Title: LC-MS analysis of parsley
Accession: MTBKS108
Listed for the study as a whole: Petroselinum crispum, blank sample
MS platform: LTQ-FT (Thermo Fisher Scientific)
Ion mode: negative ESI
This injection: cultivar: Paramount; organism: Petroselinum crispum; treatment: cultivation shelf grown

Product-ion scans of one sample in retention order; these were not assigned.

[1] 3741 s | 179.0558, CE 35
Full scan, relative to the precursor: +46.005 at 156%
    70.902|5
    87.121|5
    88.881|12
    100.985|5
    107.141|3
    112.860|15
    116.925|7
    118.935|12
    125.038|6
    134.992|33
    141.135|13
    143.063|38
    149.119|10
    151.054|7
    159.006|9
    161.052|100
    163.948|40

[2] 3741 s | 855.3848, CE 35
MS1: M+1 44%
    269.044|12
    335.006|17
    339.200|58
    434.417|33
    485.197|18
    517.593|15
    539.096|30
    545.313|20
    563.224|19
    587.448|46
    681.121|16
    759.583|20
    764.315|14
    764.944|15
    791.732|43
    809.376|100
    811.398|79
    819.119|31
    823.619|19
    824.741|18
    837.524|91
    847.638|39

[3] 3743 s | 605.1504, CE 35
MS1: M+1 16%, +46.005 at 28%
    269.124|100
    473.180|35
    545.291|35
    563.235|57

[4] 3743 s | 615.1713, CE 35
    235.148|11
    307.236|16
    349.235|5
    389.309|3
    419.296|3
    425.086|5
    427.249|34
    430.179|4
    451.178|13
    469.245|54
    471.155|100
    509.280|25
    513.106|20
    527.580|4
    553.150|13
    554.363|5
    568.702|8
    569.409|5
    570.409|7
    571.367|20
    596.372|17
    597.349|16

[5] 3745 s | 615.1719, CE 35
    307.078|18
    325.228|12
    349.116|6
    385.150|5
    389.135|5
    419.230|4
    425.333|14
    427.152|34
    451.096|17
    469.214|92
    471.254|100
    509.296|10
    513.203|31
    525.383|4
    552.670|8
    553.462|23
    555.135|7
    568.753|5
    570.382|17
    571.373|16
    587.425|6
    597.351|28

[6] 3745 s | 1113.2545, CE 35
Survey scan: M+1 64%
    635.441|5
    641.380|6
    672.348|5
    727.520|4
    803.895|6
    804.889|4
    839.599|4
    861.328|16
    983.320|17
    1007.468|5
    1025.110|100
    1038.684|7
    1058.642|8
    1068.387|27
    1069.083|95
    1089.805|5
    1090.826|31
    1092.866|7
    1094.380|24
    1095.396|10

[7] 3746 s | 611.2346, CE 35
    399.207|11
    417.188|100
    593.199|17

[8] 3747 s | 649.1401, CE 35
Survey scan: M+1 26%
    445.276|3
    605.288|100
    630.228|4
    631.254|9

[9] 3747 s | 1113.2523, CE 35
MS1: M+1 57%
    647.410|4
    657.494|14
    816.566|3
    821.264|9
    839.730|3
    861.240|7
    983.135|7
    1025.190|100
    1026.922|9
    1032.917|8
    1067.824|6
    1068.919|69
    1069.632|5
    1077.668|5
    1094.610|12

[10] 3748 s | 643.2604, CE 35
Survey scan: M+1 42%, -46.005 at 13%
    427.507|4
    545.022|6
    567.346|15
    593.509|5
    599.351|100
    606.905|4
    610.872|18
    611.506|39
    615.906|4
    625.426|10

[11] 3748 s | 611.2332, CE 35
    399.167|12
    417.326|100
    593.293|14

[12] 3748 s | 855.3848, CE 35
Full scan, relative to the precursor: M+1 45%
    306.058|29
    491.440|35
    545.473|25
    563.374|15
    644.071|29
    663.768|29
    680.518|66
    684.520|25
    689.358|23
    708.245|66
    735.943|17
    770.159|68
    785.348|21
    793.112|30
    794.153|24
    796.635|63
    804.538|19
    812.226|96
    813.737|39
    822.512|18
    829.885|39
    838.215|100

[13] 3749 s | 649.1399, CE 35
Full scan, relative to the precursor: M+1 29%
    603.113|4
    604.684|4
    605.305|100
    630.455|6
    631.409|3

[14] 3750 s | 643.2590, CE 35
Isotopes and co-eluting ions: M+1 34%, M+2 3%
    567.316|5
    599.359|100
    611.185|25

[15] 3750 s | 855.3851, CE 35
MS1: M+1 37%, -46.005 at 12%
    306.305|29
    335.234|29
    384.677|20
    417.464|36
    476.302|38
    527.576|50
    531.218|95
    535.026|26
    545.129|52
    549.459|45
    581.987|25
    648.634|21
    710.492|100
    718.271|52
    737.281|21
    774.187|28
    793.435|60
    810.070|50
    811.691|42
    812.635|30
    820.379|22
    837.138|21

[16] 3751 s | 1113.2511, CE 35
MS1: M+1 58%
    440.370|3
    658.350|10
    862.261|6
    1008.570|7
    1026.290|100
    1070.118|37

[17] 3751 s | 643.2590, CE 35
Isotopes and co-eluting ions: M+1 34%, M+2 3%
    264.243|7
    335.063|3
    597.425|5
    599.697|12
    600.372|100
    611.400|10
    612.364|28
    613.677|3
    614.551|3
    625.581|4

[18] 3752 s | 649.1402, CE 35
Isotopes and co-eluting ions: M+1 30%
    364.196|5
    446.457|3
    469.445|4
    492.248|4
    544.968|3
    604.271|4
    605.659|17
    606.402|100
    617.233|6
    618.557|12
    621.405|8
    628.320|6
    632.281|9

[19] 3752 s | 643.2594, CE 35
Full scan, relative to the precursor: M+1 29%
    264.144|5
    335.213|4
    371.198|7
    567.545|4
    582.175|5
    597.772|3
    598.623|5
    600.362|100
    611.482|4
    612.403|21

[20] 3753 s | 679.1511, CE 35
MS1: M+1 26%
    635.299|100

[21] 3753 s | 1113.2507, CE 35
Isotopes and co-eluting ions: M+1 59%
    657.003|8
    658.299|7
    840.362|4
    862.025|3
    952.208|5
    984.479|9
    986.583|9
    1026.328|100
    1069.674|23
    1070.318|31
    1096.539|8

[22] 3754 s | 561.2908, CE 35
    325.269|9
    361.077|10
    417.469|10
    425.293|4
    437.399|18
    465.333|4
    466.477|5
    473.492|3
    481.564|4
    488.170|4
    490.293|4
    491.574|5
    515.397|100
    517.206|9
    519.362|9
    531.403|6
    533.544|9
    540.904|4
    542.436|5
    543.316|4

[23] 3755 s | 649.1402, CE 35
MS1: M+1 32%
    305.195|4
    396.131|3
    423.297|3
    464.461|3
    478.345|8
    533.475|3
    566.605|5
    587.400|12
    603.459|12
    605.261|25
    606.286|100
    617.608|4
    628.302|5
    631.184|4

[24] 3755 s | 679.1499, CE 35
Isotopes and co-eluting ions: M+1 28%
    635.203|100
    660.599|5

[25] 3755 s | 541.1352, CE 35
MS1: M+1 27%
    210.210|6
    325.171|10
    345.228|3
    353.279|6
    390.167|10
    425.129|8
    434.978|4
    453.349|4
    455.497|6
    465.336|4
    469.060|5
    479.550|5
    495.502|23
    497.242|100
    499.471|5
    522.686|10
    523.464|14

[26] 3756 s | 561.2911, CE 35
    417.186|7
    459.095|4
    475.714|3
    492.326|3
    515.329|100
    517.430|4
    525.285|4
    543.455|4

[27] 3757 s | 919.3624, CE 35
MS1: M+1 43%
    284.026|5
    296.359|11
    301.297|10
    355.702|10
    490.072|9
    563.413|12
    581.403|4
    586.719|10
    587.456|14
    598.413|6
    725.519|5
    743.358|4
    744.055|10
    823.365|26
    827.653|8
    832.751|4
    847.815|12
    875.441|100
    877.648|10
    883.669|10
    892.447|14
    901.531|27

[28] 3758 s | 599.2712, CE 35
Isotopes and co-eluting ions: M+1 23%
    241.246|6
    257.268|12
    285.248|7
    305.930|9
    313.243|28
    329.139|10
    338.999|8
    441.366|8
    453.181|4
    455.132|4
    477.486|5
    503.364|6
    527.360|25
    539.385|8
    546.295|6
    554.184|7
    555.292|100
    556.538|8
    557.403|5
    563.420|28
    569.438|14
    581.172|45

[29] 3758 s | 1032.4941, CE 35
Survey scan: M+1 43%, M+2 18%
    348.129|5
    356.241|16
    374.219|3
    458.298|6
    633.465|6
    697.265|6
    759.535|8
    763.990|14
    867.551|22
    868.318|9
    872.368|5
    944.707|7
    952.402|9
    970.460|89
    978.549|14
    988.493|10
    996.527|75
    1007.601|12
    1014.448|100

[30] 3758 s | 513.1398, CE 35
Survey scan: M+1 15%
    162.984|26
    256.216|5
    256.922|6
    291.118|6
    349.168|100
    409.384|8
    425.299|6
    467.322|7
    469.256|17

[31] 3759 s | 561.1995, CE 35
    285.076|5
    314.072|4
    314.693|3
    355.262|5
    406.188|4
    409.425|3
    432.653|8
    481.101|3
    488.505|9
    491.046|12
    499.233|12
    501.350|4
    515.406|100
    516.304|10
    517.359|20
    519.263|6
    539.193|10
    540.205|3
    543.416|14
    547.486|3

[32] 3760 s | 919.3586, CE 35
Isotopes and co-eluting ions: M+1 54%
    284.253|5
    299.030|14
    321.313|8
    352.239|10
    384.300|3
    482.461|5
    544.956|8
    599.313|7
    625.537|7
    741.574|6
    743.209|8
    773.092|5
    818.409|6
    830.168|3
    835.504|14
    846.467|8
    859.298|18
    872.974|4
    875.445|100
    889.491|27
    896.748|12
    901.858|23

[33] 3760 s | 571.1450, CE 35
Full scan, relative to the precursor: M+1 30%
    187.137|4
    407.155|4
    427.310|14
    437.231|3
    471.246|76
    495.247|12
    527.308|25
    539.157|100

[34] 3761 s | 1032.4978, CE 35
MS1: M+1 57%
    325.142|4
    586.350|3
    633.615|5
    661.007|6
    689.348|4
    697.510|17
    784.113|6
    860.149|11
    897.863|9
    903.524|5
    952.432|12
    958.523|5
    970.542|86
    996.736|56
    1002.370|4
    1011.431|10
    1014.441|100
    1015.184|5

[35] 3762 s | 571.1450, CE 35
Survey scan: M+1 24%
    307.284|3
    427.264|16
    453.198|4
    471.164|100
    495.234|14
    527.328|16
    539.152|55
    549.242|3
    553.139|3

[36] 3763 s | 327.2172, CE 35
    171.091|20
    183.185|4
    201.181|14
    209.191|15
    213.121|3
    221.092|3
    227.250|3
    239.149|11
    251.088|13
    269.329|4
    291.276|34
    309.216|100

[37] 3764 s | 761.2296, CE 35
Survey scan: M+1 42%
    300.825|11
    483.728|42
    484.401|37
    485.170|20
    493.547|11
    549.373|23
    567.193|10
    606.729|16
    631.253|14
    632.560|10
    641.433|11
    660.106|11
    668.454|9
    689.273|19
    709.985|11
    715.470|21
    717.089|100
    725.223|17
    733.486|14
    742.861|20
    743.549|30
    747.117|17

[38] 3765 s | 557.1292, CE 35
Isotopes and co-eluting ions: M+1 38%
    513.127|100

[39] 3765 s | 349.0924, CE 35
    201.078|100
    303.096|5
    313.209|4
    331.203|6

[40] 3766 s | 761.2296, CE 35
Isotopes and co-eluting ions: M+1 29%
    353.065|17
    425.178|14
    449.262|13
    483.740|75
    484.444|100
    485.337|14
    609.162|21
    631.294|20
    632.211|15
    641.612|16
    649.625|15
    682.997|21
    691.166|13
    699.176|14
    714.122|13
    715.089|15
    716.022|12
    717.290|65
    725.331|11
    739.461|29
    743.026|42
    743.722|22

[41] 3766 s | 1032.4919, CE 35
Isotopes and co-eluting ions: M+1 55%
    374.269|30
    561.468|8
    689.451|5
    716.600|7
    723.365|7
    724.634|10
    783.050|14
    834.116|12
    841.140|5
    842.452|19
    859.518|6
    904.686|10
    934.590|14
    953.506|24
    956.927|9
    970.413|14
    971.569|87
    979.471|20
    996.693|15
    997.505|58
    1014.309|30
    1015.426|100

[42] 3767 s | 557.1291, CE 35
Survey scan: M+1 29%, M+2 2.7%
    513.172|100

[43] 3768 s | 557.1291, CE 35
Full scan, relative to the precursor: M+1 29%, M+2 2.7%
    472.221|5
    513.558|13
    514.301|100

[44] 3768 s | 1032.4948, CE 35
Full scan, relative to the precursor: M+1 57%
    306.231|19
    374.370|14
    635.405|6
    759.264|7
    904.759|15
    943.013|5
    953.688|18
    970.495|49
    971.522|79
    979.524|6
    985.276|6
    989.576|7
    996.755|11
    997.612|24
    1001.556|5
    1014.857|100
    1015.696|51

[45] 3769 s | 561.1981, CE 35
    163.173|30
    174.075|25
    186.846|27
    307.105|77
    383.213|54
    392.200|49
    399.392|34
    403.838|39
    419.214|56
    459.401|45
    475.715|57
    483.274|28
    485.070|66
    494.800|45
    497.803|36
    507.533|25
    515.329|92
    517.428|75
    529.828|60
    540.124|26
    543.071|100
    545.640|39

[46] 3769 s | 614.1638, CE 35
    225.991|7
    254.112|11
    373.358|12
    374.417|7
    418.305|10
    436.335|8
    449.179|7
    452.325|9
    469.933|8
    497.304|9
    509.431|13
    519.371|10
    551.447|22
    558.221|12
    567.711|19
    569.361|63
    570.296|40
    578.448|6
    581.630|9
    595.413|100
    596.348|21
    607.450|9

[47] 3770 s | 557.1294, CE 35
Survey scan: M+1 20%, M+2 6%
    350.138|3
    472.176|4
    512.937|8
    514.165|100

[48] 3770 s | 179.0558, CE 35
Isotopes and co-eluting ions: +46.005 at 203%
    70.997|6
    85.038|5
    86.870|5
    99.041|5
    101.003|4
    106.950|7
    112.993|7
    116.993|9
    129.007|5
    131.015|4
    134.822|11
    136.847|6
    142.917|44
    148.981|3
    151.050|4
    159.128|11
    160.994|100
    164.076|31

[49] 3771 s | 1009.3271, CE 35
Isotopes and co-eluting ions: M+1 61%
    450.090|17
    463.376|44
    499.437|20
    537.668|15
    563.120|43
    607.196|14
    666.558|16
    701.363|13
    713.219|14
    829.383|17
    892.738|13
    910.792|25
    920.906|23
    928.422|21
    956.727|43
    964.669|37
    965.292|100
    971.873|16
    973.107|14
    977.398|24
    990.918|30
    991.659|26

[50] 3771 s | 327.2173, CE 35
    153.145|3
    171.092|75
    182.945|5
    197.057|10
    201.099|37
    209.171|10
    211.099|8
    213.091|5
    221.136|3
    223.049|3
    229.213|4
    239.095|18
    243.275|3
    247.253|5
    265.254|3
    273.156|10
    283.084|8
    291.233|58
    309.285|100

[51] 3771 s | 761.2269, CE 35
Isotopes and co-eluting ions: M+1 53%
    269.197|52
    270.185|20
    372.093|14
    483.457|16
    484.408|34
    485.316|100
    529.380|19
    553.138|57
    562.644|15
    586.263|15
    588.221|40
    616.245|33
    640.236|31
    661.291|19
    683.290|50
    702.241|32
    715.382|52
    717.255|26
    718.245|63
    730.305|34
    743.122|21
    744.231|15

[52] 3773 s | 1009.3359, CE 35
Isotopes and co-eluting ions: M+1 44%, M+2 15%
    518.291|17
    563.446|31
    620.977|27
    688.421|38
    727.289|12
    734.568|12
    745.623|22
    783.607|11
    857.937|9
    867.187|19
    871.718|18
    907.217|17
    921.344|16
    965.262|76
    969.439|67
    976.904|23
    978.860|34
    980.306|26
    985.827|35
    989.304|33
    990.868|100
    991.646|27

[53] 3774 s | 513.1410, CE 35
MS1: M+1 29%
    162.970|35
    187.199|4
    337.218|6
    349.231|100
    367.408|8
    429.058|4
    441.076|7
    467.911|4
    469.361|49
    471.280|8
    493.327|4
    495.290|5

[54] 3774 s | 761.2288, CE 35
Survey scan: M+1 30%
    361.024|33
    418.250|56
    467.299|31
    473.364|41
    484.122|29
    485.517|56
    491.548|48
    585.323|45
    618.195|72
    659.439|28
    688.377|27
    698.567|28
    699.326|27
    702.444|44
    715.288|60
    716.100|84
    718.006|91
    718.654|28
    739.519|46
    740.308|57
    744.073|100
    744.694|48

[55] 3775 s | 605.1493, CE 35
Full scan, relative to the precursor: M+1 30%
    267.972|3
    269.157|100
    311.104|5
    443.089|5
    473.279|38
    545.328|32
    560.171|5
    563.291|65

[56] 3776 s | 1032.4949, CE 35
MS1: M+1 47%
    306.115|33
    307.158|12
    308.055|8
    485.091|8
    708.055|5
    725.566|16
    842.549|4
    843.769|5
    946.250|5
    954.163|3
    971.565|11
    972.505|25
    980.466|18
    984.986|4
    990.419|8
    997.417|11
    998.547|56
    1016.280|100

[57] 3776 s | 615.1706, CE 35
    305.303|8
    307.177|27
    325.157|8
    349.043|37
    367.345|7
    425.157|10
    427.154|55
    451.163|29
    469.280|77
    471.197|100
    513.423|22
    535.590|7
    553.301|41
    555.305|8
    569.254|17
    570.401|10
    571.304|35
    579.532|7
    580.173|6
    595.136|8
    596.481|12
    597.494|36

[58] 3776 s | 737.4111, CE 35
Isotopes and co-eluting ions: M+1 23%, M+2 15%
    229.182|3
    428.989|3
    454.360|4
    561.616|3
    591.269|3
    661.362|9
    683.214|3
    691.585|6
    692.982|12
    693.633|100
    705.400|3
    719.510|3

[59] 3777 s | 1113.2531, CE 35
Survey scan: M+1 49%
    565.510|3
    657.172|21
    695.468|3
    804.637|9
    839.581|3
    919.057|5
    1023.512|3
    1025.221|100
    1068.921|48
    1081.588|4
    1095.084|3

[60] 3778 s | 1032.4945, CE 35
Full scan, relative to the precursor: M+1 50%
    306.048|93
    307.181|24
    617.242|22
    641.414|7
    717.320|11
    890.206|7
    898.259|7
    903.556|14
    904.380|34
    905.690|8
    953.771|34
    954.489|13
    972.386|75
    989.351|6
    990.346|11
    997.213|10
    998.435|39
    999.109|7
    1002.534|10
    1014.193|15
    1015.819|22
    1016.452|100

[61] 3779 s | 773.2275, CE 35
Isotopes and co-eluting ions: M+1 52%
    311.239|12
    371.268|18
    397.302|43
    429.392|22
    440.849|27
    456.472|21
    511.416|14
    516.285|13
    587.199|20
    597.404|13
    635.276|11
    651.705|17
    685.558|31
    699.951|16
    711.444|11
    713.350|20
    715.026|18
    729.231|100
    732.900|43
    744.414|42
    754.389|12
    755.457|52

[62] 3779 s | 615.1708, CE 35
    212.917|4
    288.956|4
    307.130|17
    349.264|9
    359.143|4
    409.331|5
    427.298|35
    451.261|27
    469.220|60
    471.257|100
    509.462|18
    513.126|27
    527.423|11
    531.560|4
    553.517|16
    555.397|5
    569.953|10
    570.789|23
    571.393|29
    582.549|4
    596.476|24
    597.529|34

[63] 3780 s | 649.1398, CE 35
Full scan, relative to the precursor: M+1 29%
    605.217|100
    630.240|4
    631.224|6
